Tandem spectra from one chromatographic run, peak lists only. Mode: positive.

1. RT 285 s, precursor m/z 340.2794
98.0188;12
100.0747;7
105.0708;14
108.9950;16
129.0384;16
142.1228;15
149.0623;16
156.1323;12
166.1583;11
166.9417;13
176.8852;10
183.1520;11
186.9176;13
187.0183;8
195.0750;10
198.9298;11
207.1333;10
209.1202;13
209.9268;19
212.1617;9
224.0913;13
232.9268;15
252.2444;13
253.2308;16
270.2428;16
272.9347;12
274.9044;19
284.2181;16
287.1884;14
299.1865;8
305.2724;12
322.2629;12
322.8599;6
326.2229;13
338.7239;9
340.2813;100

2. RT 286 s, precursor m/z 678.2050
158.9683;17
195.0982;14
252.8806;14
270.1353;14
299.1156;14
356.1935;14
357.0278;14
373.8466;17
375.2062;18
378.8813;23
450.7965;18
522.1951;14
525.1353;24
526.1476;14
527.1182;28
528.1318;15
528.6227;18
539.0932;19
542.1406;100
543.1410;58
543.1876;21
543.3342;14
544.1437;28
545.1346;31
571.1443;14
621.0059;15
645.3684;16
646.1922;33
647.1959;36
648.1960;22
649.1865;36
661.2954;15
675.3434;14
676.3655;22
676.4172;18
678.2095;46

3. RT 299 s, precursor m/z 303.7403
78.9684;32
100.1155;100
105.0652;43
113.0931;53
121.0989;26
123.0779;59
129.9835;43
146.1185;89
157.1119;41
158.9984;46
166.1308;20
175.1486;46
181.9857;28
184.9483;33
204.8830;32
207.0541;46
218.1499;37
229.0321;44
232.9035;52
235.8773;31
236.9147;23
244.9151;32
245.1363;46
252.9344;47
262.1548;28
262.8836;27
266.2827;38
266.9163;48
267.2025;33
268.9948;22
281.0738;34
285.2201;38
287.2370;39
300.3698;29
302.1661;48

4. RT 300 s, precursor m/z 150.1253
106.0622;5
120.0810;18
133.0874;5
134.0952;51
134.1249;5
135.1032;100
136.1070;13
150.1267;22

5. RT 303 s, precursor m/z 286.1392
109.0992;14
113.0591;13
114.0561;19
115.0548;14
125.1240;14
128.0099;17
142.0809;15
143.0810;14
143.8819;16
146.0216;15
150.9982;15
153.0077;14
153.0685;21
155.0776;14
157.0995;47
158.0984;16
165.0600;15
168.0913;32
169.0999;21
173.1365;16
174.9455;17
181.1007;34
182.1008;14
183.1147;100
183.9425;16
184.1181;22
195.1172;16
197.1215;31
199.1344;40
212.1424;15
222.9345;14
226.1179;15
240.1349;35
240.2324;48
241.1388;14
241.2331;27

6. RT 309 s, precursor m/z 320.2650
95.0842;21
96.0862;13
105.0683;16
107.0866;25
109.1140;17
115.0764;17
121.1056;19
122.0776;23
126.1280;16
128.1138;14
133.1060;30
135.1126;32
137.1288;14
138.1304;17
140.9940;16
145.0951;13
152.1378;17
153.0918;14
156.8875;14
157.0470;14
165.9155;14
187.1472;16
196.1675;18
203.1806;18
210.1009;17
218.8619;15
221.1112;19
232.1661;19
236.2046;17
236.2505;13
249.0876;15
252.2323;17
278.2452;100
279.2518;20
280.8575;16
303.2327;17

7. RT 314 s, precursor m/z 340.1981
105.0679;10
118.0413;7
119.0880;19
121.0661;11
121.1075;10
130.0862;100
131.0155;12
131.0880;48
135.1110;7
135.9056;8
146.0916;9
153.0695;9
157.0544;9
159.1188;7
161.0930;9
166.9449;8
169.0135;8
173.1341;9
188.9209;7
192.8722;9
199.1159;7
213.0389;8
225.0525;11
225.1630;10
229.0952;9
230.0088;10
230.8940;10
230.9575;9
241.0618;7
251.0670;9
254.9322;10
262.0483;9
276.8591;7
324.1570;7
324.9099;7
329.2073;9

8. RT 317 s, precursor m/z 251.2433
109.0659;14
110.0846;12
110.9990;12
111.0913;11
118.0757;8
123.0923;11
136.9328;10
146.0721;8
147.0045;13
155.8792;12
157.0120;13
162.1099;13
163.1123;15
165.0984;9
178.8977;7
184.1990;13
186.9426;13
187.0270;11
192.1347;11
196.2029;8
224.2412;22
227.0541;9
238.8819;10
251.2469;100

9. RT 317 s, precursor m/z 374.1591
77.0978;14
105.0670;17
107.9661;15
117.9158;15
119.0892;22
123.1152;15
130.0849;100
131.0951;41
133.0667;17
133.1034;22
143.0809;13
145.0972;17
153.0496;12
158.1160;20
159.0031;15
159.0784;12
173.0056;13
174.9271;13
179.0414;19
180.8863;20
189.1559;12
190.9448;15
203.1007;14
228.0508;14
235.9319;13
254.1032;17
263.1477;13
274.8919;15
294.8929;14
299.2045;14
307.0074;13
308.2256;19
315.1650;19
323.1218;14
331.9026;19
346.0493;17

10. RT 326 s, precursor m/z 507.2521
97.0992;22
107.9631;17
134.0995;19
136.0587;16
140.0690;15
159.0785;17
205.0141;16
207.1340;16
208.1234;13
219.0529;19
225.1270;14
235.1318;17
251.1583;13
263.1059;23
280.2336;13
288.9052;19
288.9289;22
297.1084;21
314.7978;13
314.8684;18
317.1964;12
319.0352;20
337.9013;14
373.1652;22
374.1424;13
382.6633;26
400.8770;13
445.3571;12
446.2437;13
451.1889;14
473.3309;15
474.3186;12
475.1816;12
488.4129;29
505.4176;13
507.2573;100

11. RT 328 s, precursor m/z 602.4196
104.0709;40
119.0834;21
123.1184;18
127.1137;28
134.1052;14
137.1261;14
141.1265;52
165.0906;17
174.1296;19
191.1757;25
209.1851;15
231.1371;16
249.1462;100
250.1507;14
259.2032;19
267.1624;21
279.1926;27
287.2037;22
305.2132;20
343.2854;22
383.3409;30
401.3431;27
409.3100;23
427.3244;52
428.3283;26
445.3302;48
446.3301;22
463.3453;60
464.3469;24
481.3524;31
482.3552;32
566.4052;74
567.4114;52
568.4123;16
584.4183;23
602.4280;17

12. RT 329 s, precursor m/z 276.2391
93.0687;16
99.9864;15
105.0670;13
109.0638;14
114.1301;15
119.0834;17
124.1086;17
126.0584;15
128.1405;12
131.0871;17
133.1008;19
134.0671;12
135.1153;14
143.0832;17
144.0920;15
145.0971;14
148.1164;14
150.1283;19
153.0667;16
154.1520;15
155.0800;14
162.1072;12
163.0817;11
164.9500;13
170.9515;14
173.0788;15
192.1706;12
193.1746;15
206.1925;11
210.9406;12
212.9426;16
217.1951;28
234.2190;100
235.2186;12
261.0725;13
276.2384;36

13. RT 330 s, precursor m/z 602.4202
104.0714;47
109.1002;19
123.1159;31
137.1379;35
147.1154;32
173.1235;19
179.1826;20
181.0791;34
195.1699;20
197.1184;19
201.1739;30
215.1820;31
229.1973;23
231.1781;19
241.1018;22
249.1458;86
250.1502;40
257.2314;20
261.1821;20
267.1551;38
305.2111;34
333.2020;20
353.2279;19
402.3427;22
409.3049;45
427.3230;57
428.3298;38
445.3381;55
447.3374;19
463.3401;43
464.3398;46
481.3521;78
482.3569;21
566.4036;100
567.4074;59
584.4266;35

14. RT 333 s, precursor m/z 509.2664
115.0376;15
133.0964;15
155.1048;14
194.9364;8
201.1623;11
209.0860;7
225.0729;11
254.1093;13
259.0633;11
260.0798;11
277.1831;11
281.1134;9
288.9251;14
295.1592;10
296.7959;15
319.2267;9
326.1947;15
338.2631;11
349.9808;9
377.1853;7
388.1875;8
392.0988;9
392.2683;8
396.8342;8
398.1198;9
402.3921;8
415.1147;7
422.3065;10
440.8069;10
445.3313;7
448.2676;10
451.2982;7
457.6921;14
507.2542;11
507.3651;12
509.2738;100

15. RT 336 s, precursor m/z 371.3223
101.0230;14
107.9653;12
109.0994;20
130.9974;11
141.0271;12
155.9838;10
160.9820;11
163.0008;13
167.0196;10
168.0603;12
169.9931;11
173.0792;11
178.0127;10
178.1242;14
189.0714;10
193.0223;14
211.9337;12
213.0681;11
213.1204;11
234.8789;12
243.1016;11
252.0394;11
253.1211;11
268.2610;100
269.2670;17
284.9210;10
285.1327;12
297.2220;10
322.1633;16
323.1582;14
325.1863;13
326.1796;13
336.1736;14
337.1648;10
354.1914;16
356.1859;10

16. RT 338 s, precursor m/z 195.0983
95.0507;33
96.0489;11
102.0153;8
105.0303;8
107.0839;7
111.0367;9
121.0283;100
121.0504;8
122.0287;12
149.0650;5
167.0680;7
183.0123;7

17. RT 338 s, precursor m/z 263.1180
91.0540;14
97.0278;18
98.9743;36
98.9908;15
100.9848;14
107.0831;14
111.0828;13
118.0195;16
119.0823;13
121.1073;16
131.0011;26
135.0836;15
136.1165;16
147.0309;24
149.0128;39
152.0687;16
153.0052;14
158.9952;13
160.0021;15
162.0743;17
173.0096;17
178.0069;15
187.0241;14
191.0107;14
191.1015;16
198.9626;15
205.0384;16
219.0148;14
222.1535;15
227.0193;14
230.1140;16
233.0296;17
239.0479;13
241.0336;14
259.0506;14
261.1302;100

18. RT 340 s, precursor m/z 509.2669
149.0967;8
184.0667;9
192.9411;9
199.1072;9
214.9106;7
216.9225;9
220.9362;11
240.9133;7
259.0796;12
288.9254;10
299.2252;12
305.1342;10
312.0424;12
327.0763;9
329.9476;7
331.1308;8
333.1111;12
337.1918;8
341.2569;12
345.1725;9
356.8918;9
359.7927;8
361.1984;9
375.0012;12
391.2170;10
395.0645;7
398.2394;10
399.1494;8
411.1307;10
415.1516;8
419.2248;8
421.1745;12
437.1880;19
440.2727;8
495.2278;7
509.2716;100

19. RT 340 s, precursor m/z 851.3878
135.0021;10
158.9655;8
226.9552;8
294.9305;11
296.9471;10
302.0894;6
311.9405;9
374.9087;7
415.2611;8
437.1491;13
437.1923;100
437.2504;9
437.2837;9
438.1995;47
439.1936;9
440.3646;7
441.6602;6
441.8903;7
453.1609;10
467.2840;7
492.8876;10
509.2906;11
515.1641;11
551.1220;11
573.3428;10
597.1401;7
603.2934;7
620.3899;8
660.8285;5
750.1235;9
758.2123;9
770.7970;6
780.4689;6
831.4248;9
847.4719;6
848.4872;8

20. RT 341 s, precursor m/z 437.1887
112.9914;7
129.0727;12
143.0834;6
153.0472;5
162.9142;7
180.0896;7
188.9316;7
195.1034;9
202.0527;5
205.1053;9
220.9371;9
232.0899;10
233.9339;5
237.0001;7
238.9004;5
261.1339;6
301.1667;8
302.9134;4
303.1205;10
304.1095;9
307.2377;5
313.1720;6
323.8951;6
334.2091;6
336.8667;8
351.2222;5
369.2043;4
393.2943;5
396.1214;5
406.0137;6
407.1896;5
410.1668;5
415.0503;5
417.2585;6
435.2364;7
437.1933;100

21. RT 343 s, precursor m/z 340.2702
125.0956;53
138.0999;39
139.1081;17
140.1113;17
151.1091;21
152.1165;31
177.1239;13
179.1452;19
192.1524;18
199.0623;17
206.1697;34
209.1668;14
234.2018;18
236.1062;14
240.9534;17
242.8943;16
246.1946;15
247.2079;14
248.2136;19
258.2026;20
261.2210;14
262.2284;14
272.1140;23
276.1075;13
277.0740;21
279.0852;19
284.2149;28
286.2187;14
289.0336;20
293.1183;17
295.0877;22
296.1005;14
298.2414;13
308.8898;15
310.2239;15
340.2712;100

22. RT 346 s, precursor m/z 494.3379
105.0714;9
125.0019;8
126.0230;10
144.1051;10
157.0246;12
158.9658;9
161.1307;10
164.9811;9
184.0721;100
185.0825;10
185.1297;8
203.0529;10
220.9402;10
224.9409;11
225.1065;11
236.1470;16
237.1629;10
237.2089;11
238.2153;9
241.0713;8
241.1208;9
247.1860;10
298.2489;10
311.2736;8
313.1198;9
338.8647;9
360.0652;12
369.0864;9
372.0940;12
389.2717;8
396.0073;10
401.1567;9
405.2809;10
408.1949;10
426.2227;10
478.3198;11

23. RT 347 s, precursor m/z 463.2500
104.1046;8
117.0338;8
123.0360;7
150.0194;7
160.0391;7
161.1361;8
172.0332;10
173.0452;17
186.0529;17
187.0546;7
194.9314;10
210.8949;10
212.0720;7
213.0217;10
213.0652;8
234.9979;7
241.1919;8
264.1145;9
271.1024;8
274.1760;24
275.1732;7
276.1909;8
291.0103;10
300.1423;7
301.1810;12
326.8575;8
330.0387;8
353.0753;8
356.2054;13
358.2192;7
362.1832;7
379.0247;9
394.7054;9
419.2256;8
461.2520;7
463.2547;100

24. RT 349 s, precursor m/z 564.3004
104.1065;40
105.1078;7
129.0682;6
131.0860;5
137.1355;7
146.9804;19
163.1479;6
201.1568;5
215.1469;5
253.0953;5
272.9353;6
292.0426;5
295.1526;5
341.1722;5
359.2489;5
359.3170;7
360.2608;5
362.8947;6
381.2405;15
387.2316;5
444.2487;5
461.2090;5
462.2211;6
474.2013;4
478.1881;4
480.9950;8
496.2611;5
505.2344;100
506.2393;24
507.2383;5
514.0984;6
520.2583;5
544.3495;5
562.2552;5
562.2882;6
564.3053;9

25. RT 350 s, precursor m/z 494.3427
103.9947;6
104.1074;43
107.9651;5
124.9971;10
142.0876;5
144.1064;5
166.0638;6
181.0228;6
184.0722;100
185.0748;13
227.0660;6
236.1499;44
237.1514;6
247.1716;6
277.1800;6
286.0133;9
297.1837;6
308.2570;6
311.2508;8
312.2568;9
315.2250;5
342.2980;7
352.1401;7
358.1786;5
363.1336;8
365.2149;5
381.2122;6
414.2396;6
432.2458;5
435.1802;8
457.1902;5
466.1273;6
476.3180;9
476.3383;13
477.3290;9
494.3436;33

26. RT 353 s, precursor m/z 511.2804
93.0707;53
105.0711;45
107.9630;48
109.1054;42
121.1013;58
123.0402;65
128.0820;46
133.1057;55
135.1154;38
145.0972;48
147.1188;87
159.1161;42
161.1307;40
171.1260;58
175.1127;64
175.1503;52
177.1259;44
191.1103;53
199.1437;56
204.1743;48
216.9225;43
224.1033;69
232.1535;54
234.0069;50
241.1911;43
251.1803;41
259.2054;75
280.1696;100
283.1964;43
303.1176;42
365.1579;60
383.1460;49
398.2314;73
434.2301;57
445.8778;46
450.2084;57

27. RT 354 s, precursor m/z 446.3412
98.9773;10
112.1218;8
128.0734;10
129.1024;8
130.0812;7
132.0634;10
140.1400;7
144.1019;26
145.1072;9
147.1087;8
211.2102;11
220.9338;8
229.1015;7
235.0560;8
236.1478;100
236.2659;9
237.1529;13
246.1034;9
285.2349;12
297.1400;8
301.0396;8
305.0099;9
311.1298;9
347.2583;8
354.2994;6
371.1542;10
391.2023;9
408.1510;9
414.3178;8
414.8486;7
427.3001;12
428.1480;6
428.3191;8
428.3468;7
443.2480;6
443.8013;7

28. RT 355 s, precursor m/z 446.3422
100.1109;15
109.0973;17
121.1054;19
131.0657;21
136.1192;19
137.1311;17
143.0883;18
144.1018;32
149.9097;23
150.0901;21
187.1443;21
193.0851;17
211.1955;18
216.0210;22
217.1310;26
226.2724;19
236.1505;100
243.9411;16
253.1369;15
277.0745;20
285.2507;19
291.1595;14
309.0967;17
320.2168;19
335.0505;17
336.0677;14
339.2530;15
346.8464;23
353.1985;16
369.2602;19
379.1640;17
379.2027;19
403.1601;18
428.3288;16
429.3244;15
432.3210;17

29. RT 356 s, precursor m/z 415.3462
91.0564;9
95.0822;7
109.1014;9
112.0774;7
113.0719;7
114.0730;8
115.0863;100
116.0702;36
116.0936;10
117.0747;11
133.0577;8
133.1008;9
135.1156;8
141.0638;14
149.0629;8
157.0968;15
158.0761;11
159.0812;11
161.0780;7
165.1651;7
201.0387;10
232.9430;7
241.0681;10
259.0608;10
285.1797;7
308.1143;10
315.1867;9
333.1916;7
333.3178;9
340.9487;7
373.1503;10
380.3134;19
391.1389;7
399.2335;7
399.3322;7
400.3199;9

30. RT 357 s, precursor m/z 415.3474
97.0776;16
99.0681;15
107.0921;15
114.0473;14
115.0869;100
116.0711;72
117.0788;15
119.0813;19
133.0667;14
141.0670;18
147.0431;13
153.0865;19
154.0459;15
158.0809;15
159.0884;15
193.2010;13
207.1425;18
218.9733;18
252.9054;13
254.9001;13
262.8540;13
265.2601;16
266.1555;12
282.2694;15
292.2638;12
304.8874;16
337.1187;13
342.2171;14
361.3191;14
379.1711;13
380.3130;12
381.3211;24
391.1461;16
397.3462;12
413.1346;16
415.3503;19

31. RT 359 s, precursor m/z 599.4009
109.0639;21
113.0949;26
121.1011;40
123.0807;21
145.1046;21
149.0909;22
158.9656;32
160.0766;21
161.1360;22
163.1481;21
165.0917;69
166.0897;23
167.1049;27
169.1006;28
171.1148;27
173.1316;36
174.1490;22
181.1292;54
189.1260;25
197.1332;24
199.1149;35
216.9198;21
221.1513;94
222.1331;21
222.1550;28
225.1241;30
229.1614;25
297.2252;23
312.2044;27
359.2607;25
365.2361;22
507.3479;100
508.3443;32
516.8147;22
582.3949;24
599.4097;84

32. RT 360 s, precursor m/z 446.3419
144.0970;5
236.1483;100
236.2441;4
237.1505;6
285.2325;5
341.2774;4
428.3391;27
429.3334;4

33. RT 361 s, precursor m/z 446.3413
95.0841;6
107.0841;7
109.1035;6
115.0849;6
120.9893;5
132.0587;5
137.1264;6
144.1005;17
145.1022;5
158.0862;6
159.0661;7
165.0858;7
188.9136;6
189.1645;7
211.2001;6
236.0791;7
236.1005;5
236.1478;100
237.1490;19
238.1569;6
242.1849;7
245.0490;9
248.8865;5
253.1591;6
285.2344;6
286.2519;5
311.1260;5
341.2721;9
376.0585;6
381.1779;6
411.2685;6
426.1896;6
428.3383;29
429.3558;6
430.3404;6
446.3461;52

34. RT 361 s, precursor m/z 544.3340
93.0689;8
104.1076;8
124.9971;6
131.0885;8
132.0976;9
171.0169;6
173.0713;8
184.0724;100
185.0763;28
187.0191;6
187.1389;8
203.1748;7
208.0920;6
225.1123;8
276.2006;11
313.1654;9
324.8992;7
328.1899;7
361.2745;16
401.8743;10
403.2120;10
420.3090;7
434.2598;7
439.2699;7
451.2866;8
454.4970;9
455.2526;6
483.2480;7
484.2531;9
487.2622;7
494.0511;7
504.2958;9
510.3474;8
532.3217;7
542.4437;6
544.3314;7

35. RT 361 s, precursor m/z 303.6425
91.0602;31
97.9641;34
104.1106;47
105.0713;34
109.1014;44
119.0858;35
124.9984;29
136.9307;28
138.0251;37
145.1046;44
157.0943;47
168.9852;31
172.1248;35
177.0792;33
179.1110;31
186.1356;37
192.9487;35
193.9600;31
198.9615;31
204.1433;31
207.1171;33
211.0538;40
212.2368;100
213.2395;45
215.1911;31
219.1298;31
220.0854;33
225.0765;28
234.9307;37
236.9789;37
240.1328;34
241.1145;46
257.8961;29
272.0981;38
279.1057;28
300.1973;33

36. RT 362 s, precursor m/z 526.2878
91.0507;22
107.0875;21
117.0698;36
119.0865;33
121.0990;19
129.0548;19
131.0857;25
135.1165;20
145.1017;22
147.0809;31
155.0130;26
155.0757;25
161.1284;19
162.1557;19
165.0961;19
169.0809;21
173.1342;27
185.1311;21
213.1610;19
236.9238;21
238.1691;23
240.1759;20
241.0125;26
306.1471;22
336.2209;20
353.0526;25
354.2832;50
361.2783;32
385.2716;100
386.2672;41
439.2175;28
463.2349;35
481.2333;75
482.2336;40
482.3033;20
524.3755;21

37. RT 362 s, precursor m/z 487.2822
104.1066;10
107.9694;9
111.0830;9
124.1244;12
138.0181;8
144.1019;11
169.0602;10
177.1666;7
187.1525;11
193.1653;9
195.0091;7
197.0991;8
199.1047;10
216.9141;11
219.0738;10
273.9626;8
298.8712;7
307.2276;13
311.1154;11
317.2039;9
329.1966;8
342.1845;10
359.2347;7
380.1547;10
390.4818;10
396.9978;12
400.2163;9
401.2043;9
404.7961;9
429.1941;12
431.2494;8
468.2617;12
480.1887;7
484.3575;10
485.3223;8
487.2881;100

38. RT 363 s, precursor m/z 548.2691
104.0619;10
104.1087;51
105.1123;22
131.0794;11
133.1024;10
135.0809;10
143.0955;13
145.1118;15
146.0026;10
148.9584;10
164.0121;10
168.0757;10
173.1289;10
176.9916;18
184.0725;100
185.0763;27
186.0768;32
199.0373;10
204.9631;10
258.1079;16
385.2724;19
386.2787;14
407.2657;14
421.3184;11
426.2654;10
463.2237;12
464.2051;10
480.8387;10
485.2050;10
487.2199;13
488.2446;13
505.2322;82
506.2362;28
545.3425;19
546.2536;15
548.2751;11

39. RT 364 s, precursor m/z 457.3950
97.1051;6
112.0750;5
112.1068;6
114.0537;5
115.0058;6
116.0699;80
117.0724;8
121.0977;9
134.0765;6
135.1166;8
138.1372;7
143.0715;5
156.1452;7
158.0110;7
158.0803;24
184.0722;5
200.9595;6
236.1430;6
247.2395;8
265.2539;8
299.2460;5
300.2935;5
314.2790;5
336.3300;6
338.2986;5
350.9091;6
354.3366;10
355.1682;5
362.2962;5
380.3161;34
381.3140;7
382.3183;6
398.3259;55
399.1893;7
399.3299;15
457.4010;100

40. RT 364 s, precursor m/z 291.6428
91.0563;14
104.1068;64
110.9131;15
112.9884;51
115.9639;14
117.0724;17
125.0013;15
130.0264;13
131.0793;15
136.9313;28
149.0360;15
150.0436;15
150.1411;16
158.0354;20
162.9503;37
165.9434;15
167.0476;15
178.0390;13
180.9565;22
181.0238;25
184.0716;100
198.9680;14
211.0651;16
212.9661;15
231.1328;15
234.9792;14
236.9837;23
240.0263;14
240.0993;15
258.0461;21

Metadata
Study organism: Scleractinia
Acquired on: maXis
Preparation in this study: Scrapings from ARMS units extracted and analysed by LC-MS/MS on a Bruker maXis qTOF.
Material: ARMS unit scrapings
Setting: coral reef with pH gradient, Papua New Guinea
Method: maXis qTOF LC-MS
Dataset: Papua New Guinea pH gradient ARMS
